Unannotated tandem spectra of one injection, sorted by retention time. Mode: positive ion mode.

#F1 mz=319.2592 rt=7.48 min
[91.053, 40.2]
[93.068, 29.2]
[95.048, 56.0]
[95.084, 27.2]
[105.067, 55.2]
[107.083, 24.5]
[113.059, 100.0]
[117.069, 45.1]
[119.085, 38.2]
[121.100, 29.1]
[129.068, 29.2]
[131.084, 29.5]
[133.099, 34.5]
[135.115, 28.8]
[143.084, 27.2]
[145.099, 73.5]
[147.117, 41.7]
[159.115, 32.5]
[171.116, 22.5]
[173.132, 28.8]
[175.147, 22.7]
[257.229, 22.4]

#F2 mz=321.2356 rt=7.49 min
[91.052, 47.4]
[93.068, 52.7]
[95.048, 40.6]
[95.084, 18.7]
[105.071, 54.2]
[107.080, 21.4]
[113.059, 100.0]
[119.084, 41.8]
[121.101, 30.4]
[129.071, 20.2]
[131.084, 48.6]
[133.099, 40.5]
[143.086, 23.4]
[145.101, 62.0]
[157.100, 34.6]
[159.115, 30.7]
[165.091, 16.9]
[173.130, 17.4]
[175.146, 30.5]
[199.146, 17.0]
[217.198, 19.3]
[245.226, 52.7]

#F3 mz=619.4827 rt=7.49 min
[321.239, 100.0]
[322.243, 19.9]
[540.007, 3.6]

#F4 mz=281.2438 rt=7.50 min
[77.036, 12.0]
[79.050, 13.4]
[81.066, 33.5]
[91.053, 47.1]
[93.068, 46.1]
[95.084, 100.0]
[97.101, 24.7]
[105.068, 66.5]
[107.084, 84.8]
[109.062, 11.3]
[109.100, 77.1]
[110.103, 11.1]
[119.084, 61.1]
[121.100, 25.6]
[123.115, 42.8]
[133.100, 37.4]
[135.115, 11.6]
[147.117, 31.0]
[149.131, 13.5]
[161.131, 12.2]
[183.175, 14.8]
[189.164, 11.8]

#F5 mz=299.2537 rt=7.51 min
[79.052, 12.4]
[81.068, 43.8]
[91.053, 37.3]
[93.068, 17.7]
[95.084, 100.0]
[97.099, 14.0]
[105.068, 35.2]
[107.084, 46.6]
[109.100, 84.5]
[119.084, 23.6]
[121.099, 18.5]
[123.115, 71.2]
[133.100, 33.8]
[137.130, 10.6]
[141.126, 37.3]
[147.116, 24.4]
[161.133, 17.0]
[169.159, 11.5]
[183.174, 15.4]
[235.245, 12.2]
[245.230, 11.8]
[253.253, 16.2]

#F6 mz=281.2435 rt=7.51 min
[79.053, 25.5]
[81.068, 30.8]
[91.052, 47.5]
[93.067, 11.5]
[95.084, 100.0]
[97.100, 8.1]
[105.069, 59.0]
[106.071, 13.4]
[107.085, 58.8]
[109.101, 75.1]
[110.102, 8.4]
[119.085, 47.2]
[120.087, 7.9]
[121.098, 21.9]
[123.078, 8.3]
[123.115, 32.2]
[133.099, 37.0]
[135.116, 12.6]
[141.125, 10.7]
[147.116, 22.8]
[161.132, 7.9]
[175.150, 9.9]

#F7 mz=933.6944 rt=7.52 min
[337.205, 4.3]
[355.215, 23.3]
[356.218, 4.2]
[373.225, 11.9]
[635.455, 100.0]
[636.458, 36.5]
[637.461, 7.2]

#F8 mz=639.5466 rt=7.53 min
[95.084, 7.9]
[109.100, 10.6]
[121.100, 10.6]
[123.115, 10.3]
[133.101, 6.8]
[135.116, 11.6]
[141.126, 31.5]
[147.117, 6.9]
[149.132, 7.1]
[161.133, 7.6]
[175.148, 6.8]
[179.142, 5.8]
[245.226, 18.8]
[253.252, 27.6]
[263.236, 22.1]
[281.248, 24.5]
[287.273, 10.0]
[299.258, 100.0]
[300.261, 18.6]
[323.294, 17.3]
[343.222, 17.8]
[355.215, 8.3]

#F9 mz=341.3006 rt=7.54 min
[81.069, 15.2]
[91.052, 49.3]
[93.069, 58.9]
[95.084, 100.0]
[97.063, 9.8]
[105.068, 54.9]
[107.084, 73.1]
[109.099, 41.7]
[111.080, 11.5]
[119.085, 31.7]
[121.100, 81.8]
[123.115, 14.7]
[133.101, 56.7]
[135.115, 60.5]
[136.118, 11.4]
[147.116, 31.5]
[149.132, 18.8]
[161.131, 15.0]
[163.152, 12.3]
[175.147, 24.8]
[321.208, 9.4]
[337.205, 45.6]

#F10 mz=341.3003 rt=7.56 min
[79.053, 10.5]
[81.068, 22.7]
[91.053, 46.4]
[93.069, 63.9]
[95.084, 100.0]
[105.068, 59.4]
[106.070, 8.8]
[107.084, 69.5]
[109.100, 69.9]
[119.084, 40.1]
[121.100, 89.1]
[123.116, 16.8]
[133.100, 53.4]
[135.116, 53.9]
[147.116, 31.7]
[149.132, 20.1]
[161.131, 21.4]
[163.147, 9.5]
[175.145, 11.7]
[189.162, 11.1]
[205.194, 12.0]
[337.203, 15.6]

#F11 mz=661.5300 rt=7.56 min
[321.239, 100.0]
[322.243, 18.0]
[363.287, 15.7]
[364.289, 3.2]

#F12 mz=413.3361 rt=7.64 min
[149.096, 5.0]
[151.074, 25.5]
[152.079, 5.7]
[159.079, 11.2]
[162.067, 4.8]
[163.110, 6.1]
[165.089, 4.9]
[175.070, 3.4]
[176.079, 4.0]
[177.090, 100.0]
[178.092, 13.5]
[188.085, 3.3]
[189.093, 10.5]
[191.106, 36.4]
[192.111, 4.6]
[203.106, 21.9]
[204.108, 4.1]
[231.140, 5.8]
[321.208, 5.9]
[355.215, 7.0]
[373.222, 3.9]
[413.342, 7.0]

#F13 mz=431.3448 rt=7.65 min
[95.085, 3.0]
[123.080, 3.2]
[151.074, 100.0]
[152.078, 7.9]
[159.082, 3.0]
[165.090, 7.3]
[177.091, 34.7]
[178.095, 6.5]
[185.015, 3.7]
[189.091, 6.0]
[191.106, 5.4]
[203.109, 13.9]
[204.109, 4.1]
[207.100, 3.7]
[231.136, 3.7]
[355.219, 3.2]
[371.197, 3.9]

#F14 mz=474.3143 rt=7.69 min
[132.044, 3.9]
[134.059, 6.0]
[153.042, 5.9]
[160.039, 10.5]
[178.049, 56.1]
[179.052, 8.7]
[196.060, 100.0]
[197.063, 9.6]

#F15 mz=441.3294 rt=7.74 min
[107.082, 4.8]
[109.100, 4.9]
[121.101, 5.6]
[135.116, 5.7]
[137.095, 9.3]
[149.096, 6.6]
[161.136, 4.5]
[164.079, 4.4]
[165.090, 100.0]
[166.091, 8.0]
[173.132, 10.2]
[177.086, 4.4]
[177.160, 9.8]
[187.141, 5.3]
[189.160, 7.1]
[205.119, 12.3]
[206.123, 5.5]
[275.199, 6.3]
[317.205, 5.8]
[341.262, 4.4]
[439.229, 4.4]
[439.279, 14.2]

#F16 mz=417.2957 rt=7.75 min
[109.065, 8.0]
[137.059, 100.0]
[138.061, 7.6]
[151.075, 5.1]
[165.089, 22.8]
[177.090, 10.8]
[191.105, 7.7]
[205.122, 4.7]

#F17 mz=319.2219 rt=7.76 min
[93.070, 7.0]
[109.100, 12.2]
[137.079, 4.9]
[137.097, 15.8]
[149.096, 4.5]
[165.090, 100.0]
[166.097, 11.3]
[175.117, 3.3]
[281.191, 3.2]

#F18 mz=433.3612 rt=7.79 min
[123.080, 4.2]
[137.060, 9.0]
[151.074, 100.0]
[152.077, 12.1]
[177.088, 6.6]
[191.106, 14.1]
[205.122, 10.2]

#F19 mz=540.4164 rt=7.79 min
[102.090, 9.5]
[123.115, 9.7]
[184.074, 3.7]
[206.068, 3.2]
[256.258, 3.7]
[283.263, 39.1]
[284.265, 8.8]
[340.322, 100.0]
[341.323, 28.1]
[366.336, 7.5]

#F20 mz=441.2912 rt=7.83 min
[95.085, 39.2]
[109.098, 36.7]
[116.984, 35.6]
[135.109, 48.1]
[147.119, 39.2]
[149.098, 89.3]
[149.131, 64.1]
[159.080, 24.9]
[161.135, 53.3]
[165.090, 100.0]
[174.103, 46.4]
[185.138, 39.5]
[187.144, 27.4]
[189.125, 34.0]
[189.170, 32.3]
[203.105, 28.7]
[205.124, 55.8]
[217.122, 43.1]
[245.198, 25.2]
[333.193, 24.3]
[385.306, 32.1]
[423.328, 28.2]

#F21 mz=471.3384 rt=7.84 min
[109.103, 2.1]
[121.099, 1.1]
[145.041, 1.4]
[151.079, 1.7]
[152.074, 1.6]
[173.056, 1.4]
[178.044, 2.2]
[185.097, 1.0]
[195.113, 1.3]
[196.062, 3.7]
[209.083, 1.5]
[213.089, 2.9]
[261.066, 1.1]
[321.277, 10.3]
[322.279, 2.9]
[468.367, 1.2]
[469.322, 2.0]
[469.356, 1.8]
[471.343, 100.0]

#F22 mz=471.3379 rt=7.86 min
[97.101, 0.7]
[111.115, 0.6]
[132.045, 0.6]
[151.076, 1.9]
[173.050, 1.0]
[175.146, 1.1]
[178.049, 1.5]
[185.134, 0.6]
[196.064, 3.7]
[209.081, 0.7]
[213.083, 0.9]
[217.105, 0.8]
[243.054, 1.4]
[259.047, 1.0]
[310.185, 0.6]
[321.276, 10.5]
[322.283, 2.5]
[365.243, 0.6]
[389.090, 0.8]
[469.298, 1.4]
[469.327, 1.2]
[471.344, 100.0]

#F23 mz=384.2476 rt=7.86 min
[103.054, 3.8]
[131.048, 16.3]
[135.043, 100.0]
[136.046, 7.7]
[145.066, 5.5]
[149.059, 3.1]
[157.066, 3.1]
[161.059, 12.7]
[173.059, 3.9]
[175.075, 4.8]
[187.073, 6.0]
[384.252, 7.2]

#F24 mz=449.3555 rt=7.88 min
[135.081, 3.1]
[137.057, 3.4]
[151.074, 18.0]
[152.082, 11.5]
[164.082, 28.1]
[165.085, 5.4]
[189.089, 18.0]
[190.097, 3.5]
[191.106, 100.0]
[192.110, 17.1]
[203.104, 4.9]
[430.345, 4.7]

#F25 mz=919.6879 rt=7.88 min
[470.336, 25.3]
[471.344, 100.0]
[472.347, 27.6]
[473.350, 4.4]

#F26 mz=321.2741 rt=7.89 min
[79.052, 16.1]
[81.069, 25.4]
[87.043, 9.3]
[91.053, 56.5]
[93.069, 57.3]
[95.048, 18.0]
[95.084, 100.0]
[96.088, 10.0]
[105.068, 50.7]
[107.084, 52.1]
[109.100, 48.6]
[113.059, 38.1]
[117.068, 18.4]
[119.084, 37.6]
[121.100, 36.2]
[131.084, 24.7]
[133.099, 33.3]
[135.115, 18.2]
[137.095, 8.9]
[145.100, 20.1]
[147.115, 15.6]
[321.279, 30.8]

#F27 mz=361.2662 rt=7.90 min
[91.050, 6.1]
[95.081, 8.3]
[98.974, 25.2]
[107.085, 6.2]
[109.102, 9.7]
[110.102, 5.6]
[116.984, 12.8]
[121.103, 7.2]
[123.114, 7.4]
[133.098, 10.9]
[134.996, 8.5]
[137.999, 7.0]
[145.015, 5.3]
[147.034, 7.7]
[149.126, 6.4]
[161.093, 5.4]
[168.115, 7.1]
[191.112, 6.4]
[229.120, 5.2]
[317.154, 5.3]
[361.268, 100.0]

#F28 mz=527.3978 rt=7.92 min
[98.974, 33.2]
[109.099, 10.1]
[116.983, 13.3]
[134.995, 10.8]
[135.114, 4.0]
[153.009, 4.2]
[177.120, 4.9]
[180.118, 5.0]
[189.122, 100.0]
[190.125, 6.0]
[198.127, 94.7]
[199.132, 6.2]
[207.134, 5.5]
[321.277, 10.8]
[335.224, 11.0]
[336.231, 4.1]
[353.232, 5.7]
[358.264, 51.2]
[358.765, 26.3]
[359.264, 6.0]
[377.235, 62.6]
[378.241, 12.0]

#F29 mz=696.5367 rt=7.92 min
[189.121, 13.8]
[198.127, 23.3]
[358.263, 70.7]
[358.764, 29.8]
[359.265, 9.0]
[361.271, 100.0]
[362.274, 8.6]
[377.237, 7.1]

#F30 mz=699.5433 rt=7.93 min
[189.122, 5.2]
[198.127, 8.8]
[358.263, 19.2]
[358.765, 11.0]
[359.268, 3.2]
[361.271, 100.0]
[362.274, 21.9]

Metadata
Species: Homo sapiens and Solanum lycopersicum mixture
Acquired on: maXis
Preparation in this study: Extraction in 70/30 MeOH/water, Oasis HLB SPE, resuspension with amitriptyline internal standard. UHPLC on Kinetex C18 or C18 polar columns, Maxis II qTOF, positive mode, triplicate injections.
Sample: extract: 70/30 methanol/water, SPE Oasis HLB; material: mixture of human serum (NIST SRM 1950), human fecal extracts and tomato seedling extract; serum percent: 0
Study: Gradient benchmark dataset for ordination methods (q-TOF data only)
